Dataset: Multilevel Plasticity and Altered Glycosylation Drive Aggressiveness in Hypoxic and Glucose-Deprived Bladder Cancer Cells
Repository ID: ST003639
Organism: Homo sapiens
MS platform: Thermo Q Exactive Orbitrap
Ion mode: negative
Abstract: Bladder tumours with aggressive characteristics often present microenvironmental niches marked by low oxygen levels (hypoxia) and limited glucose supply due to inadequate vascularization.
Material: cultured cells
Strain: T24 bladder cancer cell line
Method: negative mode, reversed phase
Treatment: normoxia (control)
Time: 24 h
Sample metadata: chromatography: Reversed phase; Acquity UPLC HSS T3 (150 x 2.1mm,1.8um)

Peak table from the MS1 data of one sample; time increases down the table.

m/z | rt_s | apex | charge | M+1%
159.9463 | 939 | 1.3e5 | - | -
305.9007 | 939 | 1.0e5 | - | -
340.9213 | 940 | 5.7e5 | - | -
320.9342 | 940 | 4.8e5 | - | -
190.9751 | 940 | 4.0e5 | - | -
386.8826 | 940 | 4.0e5 | - | -
278.9504 | 940 | 3.8e5 | - | -
162.9826 | 940 | 3.8e5 | - | -
138.8595 | 940 | 3.6e5 | - | -
308.9419 | 940 | 2.8e5 | - | -
232.7645 | 940 | 2.6e5 | - | -
358.8889 | 940 | 2.6e5 | - | -
378.8756 | 940 | 2.5e5 | - | -
290.9014 | 940 | 2.5e5 | - | -
325.8343 | 940 | 2.3e5 | - | -
380.9137 | 940 | 2.3e5 | - | -
317.8994 | 940 | 2.1e5 | - | -
234.7618 | 940 | 2.0e5 | - | -
300.9034 | 940 | 1.6e5 | - | -
232.9152 | 940 | 1.6e5 | - | -
395.8427 | 940 | 1.5e5 | - | -
312.9262 | 940 | 1.5e5 | - | -
355.8966 | 940 | 1.4e5 | - | -
396.8862 | 940 | 1.3e5 | - | -
266.9529 | 940 | 1.3e5 | - | -
236.9419 | 940 | 1.2e5 | - | -
90.9971 | 940 | 1.2e5 | - | -
128.8773 | 942 | 6.6e5 | - | -
229.9594 | 942 | 5.5e5 | - | -
338.9175 | 942 | 5.4e5 | - | -
328.8985 | 942 | 5.2e5 | - | -
118.0082 | 942 | 5.1e5 | - | -
218.9706 | 942 | 4.9e5 | - | -
236.9689 | 942 | 3.9e5 | - | -
267.9220 | 942 | 3.8e5 | - | -
297.8391 | 942 | 3.8e5 | - | -
224.9512 | 942 | 3.2e5 | - | -
270.9423 | 942 | 3.0e5 | - | -
310.9224 | 942 | 2.7e5 | - | -
249.9114 | 942 | 2.6e5 | - | -
420.8598 | 942 | 2.4e5 | - | -
298.9371 | 942 | 2.3e5 | - | -
146.0034 | 942 | 2.2e5 | - | -
230.7668 | 942 | 1.8e5 | - | -
180.8615 | 942 | 1.8e5 | - | -
154.9594 | 942 | 1.6e5 | - | -
348.9291 | 942 | 1.5e5 | - | -
367.8472 | 942 | 1.5e5 | - | -
350.8679 | 942 | 1.4e5 | - | -
278.9434 | 942 | 1.3e5 | - | -
348.9161 | 942 | 1.3e5 | - | -
266.8859 | 942 | 1.2e5 | - | -
508.8334 | 942 | 1.2e5 | - | -
352.9063 | 942 | 1.2e5 | - | -
294.8801 | 942 | 1.2e5 | - | -
258.9527 | 942 | 1.2e5 | - | -
180.9463 | 942 | 1.0e5 | - | -
408.7901 | 942 | 1.0e5 | - | -
276.8877 | 942 | 8.6e4 | - | -
356.8936 | 943 | 5.6e5 | - | -
170.8330 | 943 | 4.2e5 | - | -
310.8581 | 943 | 4.1e5 | - | -
176.9983 | 943 | 3.7e5 | - | -
352.8717 | 943 | 3.1e5 | - | -
268.9195 | 943 | 2.8e5 | - | -
326.8311 | 943 | 2.7e5 | - | -
168.8359 | 943 | 2.6e5 | - | -
248.9131 | 943 | 2.2e5 | - | -
178.9955 | 943 | 2.0e5 | - | -
268.9536 | 943 | 2.0e5 | - | -
188.9491 | 943 | 2.0e5 | - | -
316.8021 | 943 | 1.9e5 | - | -
172.8298 | 943 | 1.8e5 | - | -
242.9176 | 943 | 1.7e5 | - | -
366.9121 | 943 | 1.6e5 | - | -
165.8919 | 943 | 1.4e5 | - | -
141.9591 | 943 | 1.3e5 | - | -
239.9268 | 943 | 1.2e5 | - | -
406.8210 | 943 | 1.2e5 | - | -
240.8301 | 943 | 1.1e5 | - | -
267.9720 | 944 | 6.1e5 | - | -
300.8911 | 944 | 5.9e5 | - | -
245.9842 | 944 | 5.9e5 | - | -
185.9495 | 944 | 4.6e5 | - | -
151.0312 | 944 | 3.2e5 | - | -
140.9534 | 944 | 3.1e5 | - | -
170.9458 | 944 | 2.8e5 | - | -
164.8357 | 944 | 2.7e5 | - | -
192.9935 | 944 | 2.6e5 | - | -
257.0004 | 944 | 2.3e5 | - | -
448.8550 | 944 | 2.2e5 | - | -
220.9885 | 944 | 2.1e5 | - | -
207.9656 | 944 | 1.9e5 | - | -
229.0052 | 944 | 1.7e5 | - | -
252.8301 | 944 | 1.7e5 | - | -
336.8938 | 944 | 1.6e5 | - | -
176.9789 | 944 | 1.6e5 | - | -
359.8987 | 944 | 1.5e5 | - | -
312.8553 | 944 | 1.4e5 | - | -
335.8861 | 944 | 1.4e5 | - | -
142.9506 | 944 | 1.3e5 | - | -
321.8732 | 944 | 1.3e5 | - | -
281.0108 | 944 | 1.2e5 | - | -
198.9407 | 944 | 1.2e5 | - | -
173.9983 | 944 | 1.2e5 | - | -
498.8028 | 944 | 1.2e5 | - | -
200.9335 | 944 | 1.2e5 | - | -
260.9326 | 944 | 1.2e5 | - | -
278.9035 | 945 | 7.2e5 | - | -
159.8864 | 945 | 6.8e5 | - | -
280.9413 | 945 | 6.2e5 | - | -
240.8794 | 945 | 6.1e5 | - | -
196.9438 | 945 | 4.1e5 | - | -
161.8841 | 945 | 3.5e5 | - | -
194.9898 | 945 | 3.5e5 | - | -
197.8523 | 945 | 3.4e5 | - | -
242.9348 | 945 | 2.4e5 | - | -
270.9299 | 945 | 2.4e5 | - | -
269.9369 | 945 | 2.4e5 | - | -
202.9397 | 945 | 2.3e5 | - | -
206.9833 | 945 | 2.2e5 | - | -
192.9106 | 945 | 2.2e5 | - | -
206.9176 | 945 | 2.2e5 | - | -
150.9344 | 945 | 2.0e5 | - | -
284.9186 | 945 | 2.0e5 | - | -
255.9480 | 945 | 1.8e5 | - | -
310.8388 | 945 | 1.7e5 | - | -
227.9526 | 945 | 1.7e5 | - | -
175.9204 | 945 | 1.6e5 | - | -
199.8501 | 945 | 1.6e5 | - | -
234.9794 | 945 | 1.5e5 | - | -
368.9162 | 945 | 1.5e5 | - | -
287.7994 | 945 | 1.4e5 | - | -
288.9280 | 945 | 1.3e5 | - | -
396.8730 | 945 | 1.3e5 | - | -
191.9554 | 945 | 1.1e5 | - | -
288.8072 | 945 | 1.1e5 | - | -
264.9641 | 945 | 1.1e5 | - | -
290.8623 | 945 | 1.0e5 | - | -
163.8818 | 945 | 9.7e4 | - | -
336.8808 | 945 | 9.2e4 | - | -
384.8886 | 945 | 8.9e4 | - | -
267.8994 | 947 | 4.7e5 | - | -
195.8551 | 947 | 3.3e5 | - | -
219.9301 | 947 | 2.2e5 | - | -
245.9512 | 947 | 2.0e5 | - | -
139.9775 | 947 | 1.9e5 | - | -
240.9237 | 947 | 1.8e5 | - | -
259.9344 | 947 | 1.6e5 | - | -
318.7993 | 947 | 1.5e5 | - | -
148.9838 | 947 | 1.4e5 | - | -
312.9139 | 947 | 1.4e5 | - | -
144.9912 | 947 | 1.2e5 | - | -
405.8650 | 947 | 1.2e5 | - | -
354.8682 | 947 | 1.1e5 | - | -
146.0242 | 947 | 9.8e4 | - | -
268.8748 | 947 | 9.4e4 | - | -
183.9538 | 947 | 9.4e4 | - | -
181.9171 | 947 | 8.1e4 | - | -
396.8392 | 948 | 3.1e5 | - | -
368.8446 | 948 | 2.5e5 | - | -
242.8764 | 948 | 2.2e5 | - | -
295.8941 | 948 | 1.1e5 | - | -
305.9275 | 948 | 1.0e5 | - | -
327.8488 | 948 | 9.5e4 | - | -
225.0020 | 949 | 6.7e5 | - | -
252.9973 | 949 | 2.3e5 | - | -
215.8802 | 949 | 1.5e5 | - | -
328.8862 | 949 | 1.1e5 | - | -
246.9659 | 950 | 2.7e5 | - | -
223.9632 | 950 | 2.6e5 | - | -
370.8390 | 950 | 1.8e5 | - | -
397.8568 | 950 | 1.3e5 | - | -
302.8994 | 950 | 1.1e5 | - | -
521.7758 | 950 | 1.1e5 | - | -
246.9427 | 952 | 1.4e5 | - | -
347.8497 | 952 | 1.1e5 | - | -
183.9253 | 952 | 1.1e5 | - | -
335.8998 | 953 | 2.6e5 | - | -
197.9638 | 953 | 1.5e5 | - | -
505.8027 | 953 | 9.8e4 | - | -
379.8218 | 953 | 9.7e4 | - | -
393.8425 | 953 | 9.4e4 | - | -
367.8366 | 954 | 6.4e5 | - | -
299.8832 | 954 | 4.7e5 | - | -
339.8414 | 954 | 2.9e5 | - | -
205.9158 | 954 | 2.6e5 | - | -
369.8744 | 954 | 2.4e5 | - | -
169.9685 | 954 | 2.0e5 | - | -
257.8826 | 954 | 2.0e5 | - | -
170.9414 | 954 | 1.6e5 | - | -
221.9051 | 954 | 1.5e5 | - | -
435.8232 | 954 | 1.3e5 | - | -
395.8309 | 954 | 1.2e5 | - | -
281.8850 | 954 | 1.1e5 | - | -
265.8959 | 954 | 1.1e5 | - | -
307.8909 | 954 | 1.1e5 | - | -
357.8081 | 954 | 1.1e5 | - | -
469.7994 | 954 | 1.1e5 | - | -
424.8190 | 954 | 1.1e5 | - | -
225.9093 | 954 | 9.3e4 | - | -
368.7955 | 954 | 7.3e4 | - | -
363.8940 | 956 | 2.0e5 | - | -
284.9016 | 956 | 2.0e5 | - | -
397.8696 | 956 | 1.7e5 | - | -
265.9160 | 956 | 1.4e5 | - | -
322.8643 | 956 | 1.2e5 | - | -
263.8667 | 956 | 9.9e4 | - | -
198.9025 | 956 | 9.1e4 | - | -
413.8418 | 956 | 9.0e4 | - | -
207.9398 | 956 | 8.9e4 | - | -
142.8753 | 956 | 8.5e4 | - | -
497.7935 | 956 | 8.1e4 | - | -
366.8285 | 957 | 1.7e5 | - | -
244.9142 | 957 | 1.5e5 | - | -
484.7632 | 957 | 1.4e5 | - | -
285.8779 | 957 | 1.2e5 | - | -
289.8546 | 957 | 9.4e4 | - | -
365.8409 | 957 | 9.3e4 | - | -
513.7178 | 957 | 8.7e4 | - | -
177.9408 | 958 | 2.3e5 | - | -
269.9072 | 958 | 1.7e5 | - | -
515.7755 | 958 | 1.3e5 | - | -
384.8265 | 958 | 1.2e5 | - | -
186.9298 | 958 | 9.2e4 | - | -
346.8421 | 958 | 8.5e4 | - | -
162.9330 | 958 | 8.0e4 | - | -
153.8935 | 958 | 7.4e4 | - | -
394.7951 | 958 | 7.1e4 | - | -
178.9529 | 960 | 3.6e5 | - | -
296.8648 | 960 | 1.8e5 | - | -
158.9345 | 960 | 1.3e5 | - | -
541.7117 | 960 | 1.1e5 | - | -
151.9408 | 960 | 9.4e4 | - | -
185.8780 | 960 | 9.2e4 | - | -
144.1105 | 960 | 7.0e4 | - | -
395.7820 | 961 | 5.3e5 | - | -
424.7849 | 961 | 4.6e5 | - | -
145.9302 | 961 | 2.7e5 | - | -
276.8588 | 961 | 2.5e5 | - | -
367.7871 | 961 | 2.5e5 | - | -
302.8708 | 961 | 2.4e5 | - | -
301.8628 | 961 | 2.3e5 | - | -
338.8334 | 961 | 2.1e5 | - | -
356.8435 | 961 | 1.3e5 | - | -
391.8031 | 961 | 1.3e5 | - | -
393.7866 | 961 | 1.3e5 | - | -
207.9415 | 961 | 1.2e5 | - | -
135.9013 | 961 | 1.1e5 | - | -
104.9198 | 961 | 1.1e5 | - | -
512.7584 | 961 | 9.5e4 | - | -
198.9064 | 961 | 9.2e4 | - | -
165.9022 | 961 | 9.0e4 | - | -
422.7894 | 961 | 8.6e4 | - | -
302.8212 | 962 | 1.8e5 | - | -
286.8982 | 962 | 1.8e5 | - | -
358.8113 | 962 | 1.7e5 | - | -
384.8391 | 962 | 1.3e5 | - | -
281.8760 | 962 | 1.1e5 | - | -
203.8588 | 962 | 1.1e5 | - | -
155.9091 | 962 | 1.1e5 | - | -
412.7720 | 962 | 8.8e4 | - | -
273.8679 | 963 | 3.2e5 | - | -
208.9313 | 963 | 1.6e5 | - | -
469.7822 | 963 | 1.0e5 | - | -
390.7954 | 963 | 8.8e4 | - | -
98.9634 | 963 | 7.6e4 | - | -
381.8012 | 963 | 7.1e4 | - | -
484.7149 | 963 | 7.0e4 | - | -
330.8163 | 965 | 4.0e5 | - | -
498.7857 | 965 | 3.0e5 | - | -
268.8254 | 965 | 2.0e5 | - | -
248.8478 | 965 | 1.2e5 | - | -
304.9088 | 965 | 1.2e5 | - | -
391.7911 | 965 | 1.1e5 | - | -
274.8759 | 965 | 1.1e5 | - | -
183.8771 | 965 | 9.5e4 | - | -
311.8190 | 965 | 9.0e4 | - | -
212.8974 | 965 | 8.8e4 | - | -
185.8925 | 966 | 4.1e5 | - | -
171.9042 | 966 | 1.1e5 | - | -
208.0114 | 966 | 7.9e4 | - | -
375.8310 | 966 | 6.6e4 | - | -
295.8443 | 967 | 1.7e5 | - | -
194.9276 | 967 | 1.2e5 | - | -
159.9301 | 967 | 7.9e4 | - | -
325.8628 | 967 | 7.7e4 | - | -
102.9318 | 967 | 6.6e4 | - | -
313.8137 | 969 | 5.9e5 | - | -
247.8396 | 969 | 2.9e5 | - | -
169.8976 | 969 | 1.4e5 | - | -
211.8926 | 969 | 1.4e5 | - | -
180.9396 | 969 | 7.7e4 | - | -
309.8700 | 969 | 7.5e4 | - | -
419.7487 | 969 | 7.2e4 | - | -
129.8665 | 969 | 5.8e4 | - | -
245.8601 | 970 | 1.1e5 | - | -
413.7809 | 970 | 7.5e4 | - | -
218.8858 | 971 | 1.3e5 | - | -
167.8816 | 971 | 7.9e4 | - | -
97.9585 | 971 | 7.8e4 | - | -
408.7920 | 971 | 7.6e4 | - | -
204.9317 | 973 | 2.0e5 | - | -
175.9779 | 973 | 1.5e5 | - | -
526.7490 | 973 | 1.0e5 | - | -
198.8809 | 973 | 8.8e4 | - | -
207.9228 | 974 | 1.0e5 | - | -
368.7957 | 974 | 8.1e4 | - | -
233.8801 | 974 | 7.7e4 | - | -
223.9027 | 974 | 6.6e4 | - | -
136.8716 | 974 | 6.6e4 | - | -
179.0006 | 975 | 1.4e5 | - | -
278.8808 | 975 | 9.5e4 | - | -
275.9183 | 975 | 7.2e4 | - | -
197.8858 | 975 | 7.1e4 | - | -
231.8544 | 977 | 8.1e4 | - | -
96.9624 | 977 | 7.8e4 | - | -
188.8531 | 977 | 7.4e4 | - | -
165.0406 | 977 | 6.4e4 | - | -
150.9773 | 978 | 1.1e5 | - | -
310.8721 | 978 | 8.7e4 | - | -
98.9634 | 979 | 6.6e4 | - | -
303.7849 | 982 | 7.2e4 | - | -
99.0078 | 983 | 7.4e4 | - | -
327.8784 | 984 | 6.0e4 | - | -
196.9213 | 984 | 5.5e4 | - | -
248.9134 | 986 | 7.9e4 | - | -
131.0707 | 987 | 6.0e4 | - | -
280.8797 | 988 | 6.3e4 | - | -
469.7992 | 988 | 5.4e4 | - | -
316.8721 | 990 | 6.6e4 | - | -
521.7756 | 990 | 6.0e4 | - | -
309.8611 | 991 | 7.0e4 | - | -
289.9382 | 991 | 5.9e4 | - | -
379.8218 | 991 | 5.4e4 | - | -
381.8009 | 991 | 5.3e4 | - | -
357.8082 | 992 | 6.7e4 | - | -
414.7567 | 992 | 5.6e4 | - | -
207.8511 | 992 | 5.5e4 | - | -
346.8031 | 994 | 6.3e4 | - | -
235.9608 | 994 | 5.7e4 | - | -
152.0348 | 995 | 6.4e4 | - | -
484.7631 | 996 | 6.7e4 | - | -
188.8532 | 996 | 6.5e4 | - | -
354.8927 | 998 | 5.0e4 | - | -
178.9698 | 999 | 2.2e5 | - | -
178.9712 | 999 | 2.1e5 | - | -
328.8865 | 1000 | 7.0e4 | - | -
309.8692 | 1000 | 5.7e4 | - | -
277.9048 | 1000 | 5.7e4 | - | -
424.8191 | 1002 | 7.6e4 | - | -
276.9079 | 1002 | 7.3e4 | - | -
454.8200 | 1002 | 6.8e4 | - | -
226.9134 | 1002 | 5.8e4 | - | -
366.8284 | 1002 | 5.6e4 | - | -
179.0433 | 1003 | 1.4e5 | - | -
176.9617 | 1003 | 1.1e5 | - | -
321.9057 | 1003 | 9.4e4 | - | -
178.9047 | 1003 | 7.6e4 | - | -
365.8854 | 1003 | 6.7e4 | - | -
174.8650 | 1004 | 6.4e4 | - | -
161.9327 | 1004 | 5.9e4 | - | -
278.8647 | 1004 | 5.3e4 | - | -
393.7868 | 1004 | 5.3e4 | - | -
178.9850 | 1006 | 2.0e5 | - | -
414.7564 | 1006 | 5.9e4 | - | -
208.0982 | 1008 | 5.9e4 | - | -
384.8390 | 1008 | 5.6e4 | - | -
226.9814 | 1010 | 7.6e4 | - | -
583.7465 | 1010 | 7.2e4 | - | -
454.8052 | 1010 | 6.2e4 | - | -
229.9645 | 1010 | 5.7e4 | - | -
98.9634 | 1010 | 4.9e4 | - | -
242.9172 | 1011 | 5.9e4 | - | -
275.9182 | 1012 | 6.8e4 | - | -
289.9382 | 1012 | 6.8e4 | - | -
165.9023 | 1012 | 6.7e4 | - | -
435.8220 | 1012 | 6.5e4 | - | -
176.9614 | 1014 | 9.0e4 | - | -
100.9526 | 1014 | 6.4e4 | - | -
280.8797 | 1014 | 5.3e4 | - | -
304.9082 | 1015 | 7.5e4 | - | -
202.9612 | 1015 | 7.4e4 | - | -
190.8584 | 1015 | 7.3e4 | - | -
285.8781 | 1015 | 5.9e4 | - | -
134.0465 | 1015 | 5.4e4 | - | -
290.9686 | 1016 | 6.5e4 | - | -
178.9627 | 1020 | 2.7e5 | - | -
242.8769 | 1020 | 5.8e4 | - | -
178.9694 | 1021 | 2.0e5 | - | -
178.9904 | 1023 | 3.8e5 | - | -
150.9939 | 1023 | 1.5e5 | - | -
174.9698 | 1023 | 1.1e5 | - | -
207.9495 | 1023 | 1.0e5 | - | -
96.9643 | 1023 | 8.8e4 | - | -
146.0242 | 1023 | 6.5e4 | - | -
307.8910 | 1023 | 6.5e4 | - | -
104.9198 | 1023 | 5.3e4 | - | -
178.9642 | 1025 | 4.3e5 | - | -
178.9934 | 1025 | 2.4e5 | - | -
